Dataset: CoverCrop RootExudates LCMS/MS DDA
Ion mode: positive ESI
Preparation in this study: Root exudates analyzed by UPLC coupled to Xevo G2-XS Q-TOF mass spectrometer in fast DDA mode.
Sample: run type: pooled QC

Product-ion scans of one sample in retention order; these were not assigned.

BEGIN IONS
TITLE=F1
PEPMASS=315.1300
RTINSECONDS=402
187.078 100
213.090 16
188.078 12
130.081 12
117.079 11
105.078 10
153.061 10
140.925 9
189.091 8
298.259 8
145.064 8
189.103 7
270.170 7
129.067 7
272.175 7
253.150 6
315.130 6
199.094 6
100.113 5
161.095 5
185.091 5
145.073 5
297.100 5
275.167 5
199.086 5
95.086 5
167.062 5
167.144 5
246.134 5
131.004 4
214.096 4
233.070 4
133.057 4
81.069 4
171.082 4
170.162 4
END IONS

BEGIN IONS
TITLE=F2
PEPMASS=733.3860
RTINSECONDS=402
559.242 100
331.248 67
99.048 48
140.071 48
463.046 47
470.089 46
478.905 44
672.321 44
602.216 37
614.888 35
628.429 35
447.148 34
449.306 32
475.704 32
393.663 30
460.145 30
464.180 30
661.306 30
135.079 28
161.087 28
399.740 28
437.215 28
553.696 28
556.204 28
688.165 28
113.036 27
133.090 27
692.987 27
715.399 27
117.061 25
382.223 25
422.198 25
599.747 25
667.293 25
END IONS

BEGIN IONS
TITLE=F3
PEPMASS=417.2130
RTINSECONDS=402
417.211 100
337.022 74
377.154 71
277.228 62
277.186 45
221.154 44
219.076 42
328.177 39
222.198 38
233.134 38
100.079 37
250.179 35
114.098 34
166.129 33
335.149 33
353.231 33
357.235 33
299.145 30
261.136 28
273.218 28
315.203 28
329.214 28
377.229 28
219.125 26
234.062 26
157.089 25
200.154 25
313.077 24
318.198 24
334.852 24
360.123 24
175.145 23
191.075 22
255.145 22
372.241 22
152.107 21
END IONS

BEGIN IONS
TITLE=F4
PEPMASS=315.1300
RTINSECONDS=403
187.078 100
189.090 49
213.096 37
176.126 27
298.260 20
187.089 18
256.187 18
147.084 17
160.114 16
189.097 14
161.064 13
188.083 12
239.176 12
105.042 10
143.047 10
191.142 10
286.139 9
173.061 8
200.082 8
109.980 8
117.076 8
241.082 8
149.029 7
199.078 7
217.086 7
275.157 7
161.017 7
175.110 7
297.146 7
81.071 6
174.065 6
180.137 6
186.118 6
202.161 6
251.136 6
271.179 6
END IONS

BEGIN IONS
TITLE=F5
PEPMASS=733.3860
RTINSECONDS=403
733.396 100
462.999 11
727.624 10
716.557 10
483.905 9
690.294 9
407.118 9
611.442 9
660.287 9
559.258 8
291.152 8
89.062 7
647.684 7
569.327 6
688.089 6
645.946 6
705.196 6
590.621 6
334.131 5
601.320 5
651.106 5
728.253 5
540.276 5
647.024 5
654.258 5
675.139 5
99.041 5
613.052 5
END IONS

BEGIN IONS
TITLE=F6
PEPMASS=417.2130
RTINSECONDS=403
121.084 100
143.092 93
402.143 90
301.179 70
400.081 69
372.240 64
205.060 60
334.841 60
169.098 58
277.200 57
147.125 55
107.084 54
137.058 54
260.171 49
290.317 49
400.260 49
184.041 48
359.159 48
242.290 45
415.273 45
303.212 42
93.070 40
181.045 40
220.073 40
221.154 39
257.075 39
263.129 39
354.118 39
315.201 37
317.095 37
319.136 37
150.022 36
182.194 36
191.142 36
208.044 36
252.198 36
END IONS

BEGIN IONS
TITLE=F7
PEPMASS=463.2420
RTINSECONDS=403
332.188 100
323.230 95
114.092 84
310.009 78
221.097 69
354.247 67
385.156 66
265.138 64
375.315 64
446.347 59
255.205 56
348.940 52
423.138 50
276.732 48
253.115 47
420.253 45
279.024 44
405.209 44
422.166 44
99.080 42
248.070 42
323.113 42
88.114 41
128.078 41
447.234 41
165.056 39
371.229 39
101.018 38
112.115 38
230.148 38
250.135 38
279.209 38
288.140 38
297.220 38
299.169 38
403.207 38
END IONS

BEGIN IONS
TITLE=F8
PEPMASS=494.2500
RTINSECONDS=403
294.050 100
396.212 100
275.091 91
454.154 91
286.148 89
370.196 86
315.134 84
151.161 82
259.004 82
220.191 77
233.114 77
125.063 75
346.743 73
135.083 70
292.965 70
114.101 66
315.194 64
342.107 61
454.131 61
248.218 59
294.246 59
105.067 57
333.221 57
396.196 57
412.219 57
111.078 55
186.053 55
220.129 55
325.221 55
379.304 55
391.158 55
455.310 55
480.365 55
482.332 55
266.150 52
453.118 52
END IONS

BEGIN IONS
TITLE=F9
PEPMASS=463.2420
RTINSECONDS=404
248.219 100
253.105 56
463.238 50
310.164 50
365.155 34
171.141 33
361.182 33
418.269 33
114.102 32
225.126 29
104.074 28
114.092 27
196.094 27
267.215 25
401.181 24
190.147 23
319.097 23
331.151 23
331.933 23
405.216 23
423.190 23
334.022 22
405.136 22
269.154 21
363.761 21
401.282 21
423.206 21
325.140 21
382.945 21
414.307 21
143.104 20
235.116 20
358.190 20
122.068 19
349.170 19
398.134 19
END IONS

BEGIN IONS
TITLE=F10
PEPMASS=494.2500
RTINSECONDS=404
453.118 100
263.082 37
85.058 31
353.199 28
378.229 28
89.058 25
218.170 25
367.128 25
384.231 22
287.103 21
177.091 21
423.251 19
429.257 18
453.097 18
435.256 17
437.773 17
454.355 17
187.140 15
277.187 15
417.264 15
458.258 15
170.099 14
449.229 14
267.111 13
305.167 13
402.789 13
128.103 12
162.116 12
365.228 12
447.270 12
136.040 12
166.124 12
287.160 12
361.231 12
425.224 12
435.238 12
END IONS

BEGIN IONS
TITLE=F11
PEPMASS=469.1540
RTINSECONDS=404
265.835 100
353.300 64
426.733 61
341.258 58
140.068 57
166.126 56
358.271 51
451.171 49
83.085 44
139.085 42
386.235 42
397.232 42
398.154 42
114.089 40
155.126 40
425.227 39
126.095 38
225.155 35
237.146 35
454.357 34
210.159 32
272.163 32
433.260 31
391.304 30
453.220 29
105.033 28
284.225 28
370.118 28
257.140 27
360.280 27
411.677 27
106.929 26
150.036 26
246.161 26
351.148 26
END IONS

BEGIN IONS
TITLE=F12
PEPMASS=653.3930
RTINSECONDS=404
320.124 100
533.092 100
241.176 86
536.272 84
332.242 80
618.116 75
494.246 71
217.110 69
294.084 69
298.049 69
405.248 69
424.195 65
553.252 63
439.103 61
565.603 61
612.883 61
493.230 55
413.123 53
446.168 51
577.376 51
608.195 51
274.057 49
371.187 49
372.181 49
527.302 49
613.284 49
270.116 47
293.109 47
340.067 47
442.722 47
555.410 47
END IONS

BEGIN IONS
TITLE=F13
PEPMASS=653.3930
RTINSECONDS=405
279.057 100
530.115 53
567.156 51
571.686 46
268.196 38
331.233 38
89.065 37
549.034 36
133.099 33
472.721 33
145.057 32
526.207 31
573.147 30
424.067 29
645.415 29
460.233 28
465.256 28
232.181 27
529.950 27
556.250 27
563.325 27
275.204 26
631.442 26
522.256 25
609.350 25
621.906 25
411.274 24
613.251 24
87.043 23
484.005 23
305.186 22
356.155 22
555.325 22
573.105 22
155.008 21
599.338 21
END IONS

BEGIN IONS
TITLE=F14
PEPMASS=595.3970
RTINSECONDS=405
331.239 100
332.249 13
430.208 6
332.241 6
254.122 5
431.953 5
381.296 4
287.174 4
264.030 4
287.185 4
437.221 4
187.081 4
397.311 4
425.070 4
380.104 3
396.180 3
333.254 3
563.791 3
439.121 3
447.871 3
458.385 3
238.180 3
288.165 3
114.088 3
395.208 3
528.027 3
114.045 3
322.081 2
395.747 2
429.176 2
474.194 2
525.300 2
552.241 2
555.282 2
END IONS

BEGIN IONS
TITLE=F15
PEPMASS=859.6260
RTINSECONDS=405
859.625 100
159.088 4
628.153 4
842.264 4
659.947 4
605.345 4
699.161 4
702.238 3
360.222 3
380.169 3
629.799 3
697.338 3
842.797 3
123.044 3
487.058 3
695.219 3
706.520 3
133.088 3
445.183 3
521.287 3
442.177 3
556.224 3
557.887 3
772.726 3
743.469 2
779.156 2
793.574 2
816.356 2
END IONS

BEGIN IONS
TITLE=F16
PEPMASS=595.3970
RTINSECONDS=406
331.237 100
331.250 49
287.175 22
425.321 16
332.240 15
435.234 14
535.250 13
287.194 12
391.255 11
228.155 9
516.174 9
416.172 9
537.253 9
425.308 8
488.879 8
114.091 8
439.107 8
355.109 7
438.037 7
485.879 7
299.240 7
390.319 7
361.263 7
539.213 7
284.123 6
237.129 6
541.286 6
578.946 6
265.114 6
413.246 6
435.089 6
515.897 6
553.328 6
436.314 5
554.218 5
END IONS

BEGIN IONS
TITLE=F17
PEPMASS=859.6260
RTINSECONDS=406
859.627 100
833.350 7
778.241 5
786.408 5
121.105 4
338.121 4
777.946 4
168.069 3
475.204 3
468.333 3
552.186 3
299.037 3
714.818 3
565.892 3
634.352 3
755.403 3
693.784 3
816.445 3
824.317 3
303.195 2
662.995 2
818.323 2
614.195 2
680.143 2
830.449 2
550.632 2
650.365 2
662.647 2
716.992 2
788.597 2
542.236 2
708.130 2
708.598 2
END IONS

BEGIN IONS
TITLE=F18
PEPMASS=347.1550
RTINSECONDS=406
259.176 100
209.079 98
301.175 68
123.083 67
203.110 40
250.127 37
243.143 34
285.204 33
165.101 29
259.160 29
157.108 29
289.132 29
119.062 28
306.182 28
157.065 26
165.028 25
265.129 25
240.142 24
307.068 24
122.034 23
190.060 23
95.086 22
136.089 22
121.069 22
148.044 22
247.110 21
105.070 20
329.169 20
150.021 19
275.156 19
204.056 19
289.176 19
155.087 18
232.110 18
291.175 18
117.141 17
END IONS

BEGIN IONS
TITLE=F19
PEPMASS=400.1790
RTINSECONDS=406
141.099 100
259.138 97
277.103 94
135.084 83
366.151 83
218.092 81
237.124 73
283.141 70
147.054 67
179.104 67
353.135 67
135.076 65
383.245 63
383.121 62
100.110 57
318.141 54
227.042 52
270.043 52
277.090 51
360.270 46
361.196 46
119.060 44
301.123 44
171.118 43
220.954 43
296.962 43
360.178 43
355.129 41
225.163 40
247.113 40
319.129 40
320.255 40
359.154 40
69.068 38
216.146 38
302.218 38
END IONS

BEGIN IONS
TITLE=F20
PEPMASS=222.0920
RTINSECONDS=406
207.035 100
191.006 55
207.108 27
107.054 22
105.078 15
135.079 15
123.082 13
207.096 12
206.108 12
93.074 12
107.090 12
95.100 11
106.073 11
94.074 11
77.040 10
219.121 10
133.015 10
91.053 9
107.048 9
115.057 9
119.085 8
148.090 8
192.092 8
134.048 7
190.082 7
116.077 7
205.175 6
131.088 6
175.982 6
189.067 6
104.957 6
180.088 6
122.949 6
166.218 6
121.098 5
176.993 5
END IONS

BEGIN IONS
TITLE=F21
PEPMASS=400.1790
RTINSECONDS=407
135.080 100
274.126 59
291.680 56
255.108 53
99.046 53
146.058 39
359.218 36
383.205 32
359.186 32
217.118 29
227.173 28
179.112 27
308.165 27
257.154 26
215.032 26
278.181 26
309.142 25
160.053 24
158.111 23
196.043 23
257.074 23
354.171 23
162.974 22
118.083 21
161.065 21
260.833 20
129.065 20
183.086 20
220.112 20
257.114 20
300.022 20
159.121 18
241.093 18
382.282 18
357.219 17
227.099 17
END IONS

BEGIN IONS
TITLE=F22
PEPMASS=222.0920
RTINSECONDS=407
207.035 100
191.003 99
207.103 26
124.970 12
107.050 11
135.059 10
207.115 9
175.056 7
194.105 7
107.087 7
137.099 7
131.059 6
121.005 6
98.940 6
191.141 6
123.121 5
81.071 5
193.076 5
97.063 5
208.112 5
124.062 4
77.036 4
135.014 4
135.078 4
163.068 4
123.043 4
135.084 4
144.076 4
65.040 4
85.065 4
107.064 4
107.081 4
123.076 4
153.070 4
165.063 4
206.088 4
END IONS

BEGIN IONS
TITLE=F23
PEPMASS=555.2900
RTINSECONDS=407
411.067 100
546.296 77
197.126 75
424.236 62
303.133 60
115.040 51
537.299 49
515.134 47
430.193 46
497.565 43
532.264 43
457.270 43
345.248 42
170.191 41
538.119 41
190.082 39
538.302 39
361.815 37
426.980 37
459.318 37
247.053 36
383.189 36
421.837 36
516.283 36
206.183 35
402.752 33
229.044 32
331.199 32
358.124 32
291.136 31
345.208 31
347.218 31
351.053 31
360.194 31
457.258 31
459.238 31
END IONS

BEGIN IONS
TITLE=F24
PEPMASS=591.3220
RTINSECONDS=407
563.974 100
568.772 98
291.159 82
570.309 81
261.229 79
264.038 74
378.306 74
550.228 72
550.325 68
446.287 60
339.145 56
543.602 56
160.969 53
547.228 53
489.393 51
552.078 51
114.095 50
211.812 49
349.142 49
391.282 49
576.867 46
252.122 44
545.291 44
83.078 42
109.065 42
322.232 42
354.107 42
369.212 42
374.149 42
434.052 42
502.294 42
114.058 40
478.313 40
END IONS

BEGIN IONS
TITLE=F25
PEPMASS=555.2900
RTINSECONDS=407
330.236 100
269.124 85
147.120 77
391.239 77
256.065 73
455.206 71
410.338 67
409.166 63
427.252 63
524.380 63
424.270 56
405.271 54
428.331 54
383.216 52
411.022 52
463.801 52
526.274 52
536.605 52
353.164 50
266.120 48
305.090 48
240.115 46
268.212 46
352.993 46
415.150 46
468.164 46
242.118 44
336.102 44
360.201 44
496.326 44
127.077 42
END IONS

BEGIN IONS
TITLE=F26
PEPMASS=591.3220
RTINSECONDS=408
547.403 100
537.955 65
529.192 61
119.080 57
328.157 52
553.557 52
117.079 48
345.146 45
502.241 45
521.693 44
312.192 41
573.287 39
114.093 37
365.260 37
429.209 37
164.103 36
249.759 36
383.182 35
386.298 35
454.234 35
507.178 35
284.219 33
96.048 32
112.112 32
181.088 32
260.864 32
467.183 32
END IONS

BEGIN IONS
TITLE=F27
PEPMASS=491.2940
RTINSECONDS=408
207.080 100
150.059 92
409.258 66
292.129 63
401.144 63
451.282 62
332.132 59
363.185 59
408.301 59
198.153 55
292.153 52
345.094 52
408.996 52
185.146 49
415.231 49
448.293 48
274.180 45
474.310 44
339.214 42
403.454 42
470.232 42
463.277 41
202.144 39
319.171 39
134.099 38
152.080 38
347.226 38
474.357 38
208.986 37
209.791 35
217.157 35
229.045 35
259.121 35
276.129 35
351.187 34
372.173 34
END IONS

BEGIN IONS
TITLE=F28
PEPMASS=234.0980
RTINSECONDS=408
142.067 100
109.037 40
115.055 38
219.107 33
178.086 31
143.094 22
132.081 21
207.110 19
218.106 19
122.056 18
218.119 18
217.098 18
116.058 17
120.087 17
125.044 16
153.061 15
130.069 14
136.120 14
152.044 12
91.056 12
147.086 11
148.090 11
157.086 10
122.066 10
175.085 10
115.045 10
133.102 10
110.975 9
149.130 9
154.066 9
170.113 9
143.069 9
83.048 8
105.016 8
116.049 8
132.928 8
END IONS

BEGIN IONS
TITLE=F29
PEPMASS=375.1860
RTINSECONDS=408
293.106 100
249.126 72
134.081 55
192.046 55
256.132 55
269.197 54
357.222 54
175.122 51
131.093 50
139.003 47
193.097 45
289.227 44
315.184 44
261.124 42
294.250 42
317.141 42
339.208 42
123.065 38
271.200 38
161.064 37
181.062 35
314.233 35
318.193 35
187.995 33
276.136 33
332.229 33
243.117 32
278.973 32
103.061 31
184.068 31
231.096 31
276.122 31
277.135 29
324.242 29
358.257 29
98.981 28
END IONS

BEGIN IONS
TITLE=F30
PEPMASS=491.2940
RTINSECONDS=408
439.257 100
422.170 62
433.228 62
364.169 48
450.175 45
295.754 44
435.341 40
313.232 34
282.104 33
438.290 32
430.305 31
333.135 30
473.305 30
331.984 29
473.219 29
321.180 28
405.059 28
185.139 27
266.929 27
301.065 27
361.118 27
411.246 27
189.064 26
310.268 26
139.043 25
153.057 25
220.178 25
319.128 25
193.098 25
221.078 25
275.077 25
434.664 25
200.206 24
263.162 24
379.779 24
412.126 24
END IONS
